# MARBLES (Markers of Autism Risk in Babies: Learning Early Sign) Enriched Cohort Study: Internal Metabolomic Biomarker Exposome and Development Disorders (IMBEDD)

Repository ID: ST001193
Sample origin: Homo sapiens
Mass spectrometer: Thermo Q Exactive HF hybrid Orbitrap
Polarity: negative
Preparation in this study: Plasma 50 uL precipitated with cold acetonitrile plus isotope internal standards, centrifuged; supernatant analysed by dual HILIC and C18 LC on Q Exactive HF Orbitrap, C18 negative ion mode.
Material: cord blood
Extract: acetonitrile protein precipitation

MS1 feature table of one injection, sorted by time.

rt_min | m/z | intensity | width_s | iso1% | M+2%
3.88 | 167.039 | 3.1e4 | 1 | - | -
3.88 | 143.035 | 3.0e4 | 2 | - | -
3.88 | 117.212 | 2.7e5 | 4 | - | -
3.88 | 117.192 | 5.8e4 | 2 | - | -
3.88 | 636.321 | 4.5e4 | 5 | - | -
3.88 | 119.046 | 2.8e4 | 6 | - | -
3.89 | 461.328 | 1.8e5 | 5 | - | -
3.89 | 416.326 | 8.1e4 | 4 | - | -
3.89 | 141.990 | 2.6e4 | 3 | - | -
3.89 | 146.025 | 3.9e4 | 2 | - | -
3.89 | 214.094 | 3.2e4 | 4 | - | -
3.90 | 117.213 | 1.2e5 | 3 | - | -
3.90 | 445.318 | 3.4e4 | 2 | - | -
3.90 | 137.046 | 3.0e4 | 4 | - | -
3.90 | 511.310 | 2.5e4 | 2 | - | -
3.90 | 437.294 | 2.3e4 | 3 | - | -
3.90 | 155.038 | 2.2e4 | 4 | - | -
3.90 | 542.337 | 6.1e5 | 15 | 16 | -
3.90 | 415.322 | 2.6e5 | 4 | - | -
3.90 | 373.188 | 1.9e5 | 3 | - | -
3.90 | 1035.667 | 1.7e5 | 9 | - | -
3.90 | 117.208 | 1.2e5 | 2 | - | -
3.90 | 540.101 | 8.9e4 | 7 | 30 | -
3.90 | 584.358 | 4.3e4 | 3 | - | -
3.90 | 129.092 | 3.8e4 | 2 | - | -
3.90 | 822.569 | 3.4e4 | 1 | - | -
3.90 | 554.105 | 2.9e4 | 9 | - | -
3.90 | 154.967 | 2.5e4 | 6 | - | -
3.90 | 881.523 | 6.2e4 | 3 | 66 | -
3.90 | 291.233 | 3.5e4 | 1 | - | -
3.90 | 118.041 | 2.7e4 | 1 | - | -
3.91 | 117.211 | 3.9e5 | 2 | - | -
3.91 | 798.569 | 2.0e5 | 4 | 42 | -
3.91 | 540.568 | 7.8e4 | 11 | - | -
3.91 | 156.999 | 7.7e4 | 50 | - | -
3.91 | 344.281 | 7.4e4 | 4 | 16 | -
3.91 | 239.060 | 4.5e4 | 2 | - | -
3.91 | 554.589 | 2.9e4 | 7 | - | -
3.91 | 1221.409 | 2.6e4 | 3 | - | -
3.91 | 167.066 | 5.1e4 | 3 | - | -
